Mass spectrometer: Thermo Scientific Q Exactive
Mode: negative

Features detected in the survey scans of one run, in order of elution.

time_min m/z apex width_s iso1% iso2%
4.24 121.071 6.1e4 20 - -
4.24 138.056 4.7e4 12 - -
4.24 103.040 4.6e4 112 - -
4.24 145.050 4.6e4 58 - -
4.24 325.184 4.2e4 13 - -
4.24 329.922 4.1e4 10 - -
4.24 78.986 4.1e4 13 - -
4.24 295.228 3.8e4 10 - -
4.26 329.153 3.9e5 9 - -
4.26 80.917 3.6e5 17 - -
4.26 118.066 2.6e5 7 - -
4.26 187.054 1.9e5 7 - -
4.26 99.009 1.3e5 17 - -
4.26 330.919 1.3e5 10 - -
4.26 96.960 1.1e5 4 - -
4.26 131.050 1.1e5 6 - -
4.26 331.150 1.1e5 9 - -
4.26 119.947 9.5e4 12 - -
4.26 200.093 8.9e4 7 - -
4.26 156.067 8.8e4 9 - -
4.26 160.043 8.2e4 9 - -
4.26 240.028 7.5e4 7 - -
4.26 158.028 7.0e4 10 - -
4.26 241.181 6.4e4 7 - -
4.26 145.087 5.8e4 20 - -
4.26 276.978 5.3e4 10 - -
4.26 156.045 5.1e4 9 - -
4.26 221.121 5.0e4 12 - -
4.26 196.842 4.9e4 7 - -
4.26 144.101 4.7e4 15 - -
4.26 156.018 4.6e4 6 - -
4.26 141.046 4.6e4 22 - -
4.26 331.094 4.5e4 7 - -
4.26 100.004 4.1e4 17 - -
4.26 236.166 4.0e4 6 - -
4.28 162.019 4.1e5 7 - -
4.28 165.019 3.5e5 10 - -
4.28 131.037 3.3e5 7 - -
4.28 131.069 2.8e5 7 - -
4.28 173.072 2.7e5 9 - -
4.28 165.055 2.6e5 7 - -
4.28 92.050 2.5e5 7 - -
4.28 256.020 2.3e5 6 - -
4.28 116.928 2.2e5 60 - -
4.28 281.041 2.1e5 7 - -
4.28 92.928 2.0e5 7 - -
4.28 84.020 1.8e5 7 - -
4.28 145.053 1.5e5 7 - -
4.28 299.259 1.4e5 7 - -
4.28 94.925 1.3e5 7 - -
4.28 167.020 1.2e5 7 - -
4.28 213.150 1.0e5 7 - -
4.28 155.108 9.7e4 10 - -
4.28 168.030 8.4e4 20 - -
4.28 96.970 7.8e4 9 - -
4.28 122.976 7.6e4 48 - -
4.28 169.123 6.8e4 10 - -
4.28 137.940 6.8e4 16 - -
4.28 346.091 6.5e4 10 - -
4.28 215.082 6.2e4 10 - -
4.28 173.004 5.9e4 6 - -
4.28 177.030 5.3e4 6 - -
4.28 311.223 5.0e4 6 - -
4.28 139.015 4.7e4 23 - -
4.28 175.052 4.6e4 9 - -
4.28 170.082 4.2e4 38 - -
4.28 113.061 4.0e4 13 - -
4.28 201.040 3.9e4 10 - -
4.28 173.118 3.7e4 13 - -
4.31 235.181 4.2e5 6 - -
4.31 128.072 3.8e5 7 - -
4.31 183.041 2.9e5 6 - -
4.31 255.171 2.0e5 4 - -
4.31 271.228 1.9e5 7 - -
4.31 189.067 1.4e5 13 - -
4.31 233.003 1.3e5 6 - -
4.31 217.042 1.2e5 6 - -
4.31 255.054 1.2e5 6 - -
4.31 141.092 1.2e5 7 - -
4.31 185.118 1.1e5 6 - -
4.31 81.046 9.8e4 132 - -
4.31 199.134 9.8e4 7 - -
4.31 176.035 8.2e4 12 - -
4.31 117.054 8.1e4 7 - -
4.31 94.030 8.0e4 29 - -
4.31 203.046 7.3e4 10 - -
4.31 163.015 7.2e4 9 - -
4.31 185.035 7.2e4 7 - -
4.31 192.030 6.5e4 9 - -
4.31 248.034 6.2e4 7 - -
4.31 200.129 6.2e4 6 - -
4.31 112.040 6.1e4 10 - -
4.31 225.007 6.1e4 6 - -
4.31 185.082 5.7e4 22 - -
4.31 201.113 5.6e4 9 - -
4.31 206.082 5.5e4 6 - -
4.31 178.051 5.3e4 12 - -
4.31 134.025 4.6e4 25 - -
4.31 233.057 4.5e4 9 - -
4.31 159.102 4.4e4 6 - -
4.31 206.046 4.3e4 6 - -
4.31 114.020 4.3e4 99 - -
4.31 183.102 4.2e4 19 - -
4.31 187.134 4.1e4 9 - -
4.31 142.051 3.9e4 13 - -
4.33 279.099 4.1e5 6 - -
4.33 267.090 4.0e5 7 8 -
4.33 184.061 3.8e5 4 - -
4.33 766.539 3.5e5 6 - -
4.33 171.103 3.2e5 7 - -
4.33 85.029 3.1e5 15 - -
4.33 154.051 2.8e5 7 - -
4.33 313.094 2.4e5 6 - -
4.33 98.025 2.3e5 81 - -
4.33 170.046 2.3e5 6 - -
4.33 218.093 2.3e5 15 - -
4.33 195.089 2.3e5 4 - -
4.33 214.072 2.3e5 4 - -
4.33 140.035 2.2e5 6 - -
4.33 130.087 1.8e5 103 - -
4.33 215.015 1.7e5 16 - -
4.33 124.040 1.7e5 9 - -
4.33 196.061 1.5e5 4 - -
4.33 150.056 1.4e5 7 - -
4.33 181.073 1.3e5 4 - -
4.33 161.035 1.3e5 14 - -
4.33 373.115 1.0e5 4 - -
4.33 157.087 8.3e4 108 - -
4.33 122.025 7.2e4 15 - -
4.33 125.036 7.0e4 7 - -
4.33 127.076 6.7e4 12 - -
4.33 126.020 6.5e4 9 - -
4.33 763.511 6.2e4 4 - -
4.33 111.020 5.9e4 99 - -
4.33 330.110 5.8e4 6 - -
4.33 217.012 5.1e4 13 - -
4.33 187.097 5.1e4 9 - -
4.33 186.067 4.8e4 4 - -
4.33 99.045 4.7e4 25 - -
4.33 113.036 4.6e4 25 - -
4.33 742.539 4.3e4 6 - -
4.35 165.078 2.4e5 7 - -
4.35 263.115 1.3e5 6 - -
4.35 137.083 8.8e4 6 - -
4.35 261.034 8.5e4 7 - -
4.35 106.041 8.3e4 13 - -
4.35 324.135 6.0e4 10 - -
4.35 139.076 5.4e4 29 - -
4.35 148.906 4.7e4 13 - -
4.35 100.040 4.6e4 132 - -
4.35 231.041 4.2e4 9 - -
4.35 297.134 4.1e4 7 - -
4.38 146.908 9.1e4 56 - -
4.40 147.946 4.2e4 15 - -
4.43 336.898 9.2e4 47 - -
4.43 255.089 4.0e4 7 - -
4.45 870.586 1.3e5 9 48 -
4.45 868.607 1.3e5 9 56 -
4.45 279.092 5.6e4 9 - -
4.45 232.925 5.6e4 55 - -
4.45 306.103 4.9e4 12 - -
4.48 194.906 1.2e5 53 - -
4.48 173.957 8.5e4 46 - -
4.48 168.057 8.4e4 23 - -
4.48 212.068 7.1e4 77 - -
4.48 287.079 5.7e4 6 - -
4.48 864.575 4.4e4 7 53 -
4.48 866.555 4.0e4 6 59 -
4.48 155.947 3.9e4 46 - -
4.50 840.576 9.6e4 9 51 -
4.50 842.555 9.3e4 9 57 -
4.53 172.061 5.7e4 9 - -
4.53 251.097 5.5e4 7 - -
4.53 281.108 3.9e4 9 - -
4.55 187.051 2.4e5 10 11 -
4.55 844.607 4.1e4 9 49 -
4.58 198.954 1.1e5 50 - -
4.58 295.087 5.5e4 10 - -
4.58 100.985 5.4e4 47 - -
4.58 96.985 5.3e4 75 - -
4.58 200.056 4.7e4 13 - -
4.58 846.586 4.2e4 9 42 -
4.60 181.062 4.0e5 9 8 -
4.60 154.947 3.8e5 49 - -
4.60 95.980 3.3e5 60 - -
4.60 96.977 2.3e5 60 - -
4.60 258.921 1.4e5 47 - -
4.60 120.016 1.2e5 60 - -
4.60 276.932 1.1e5 46 - -
4.60 300.968 8.4e4 50 - -
4.60 222.991 7.4e4 44 - -
4.60 816.576 7.4e4 7 44 -
4.60 130.931 7.3e4 27 - -
4.60 818.555 7.1e4 6 - -
4.60 174.955 5.9e4 47 - -
4.60 232.979 5.5e4 49 - -
4.60 188.905 5.0e4 55 - -
4.60 263.052 4.2e4 15 - -
4.60 197.093 4.1e4 52 - -
4.60 257.925 4.1e4 44 - -
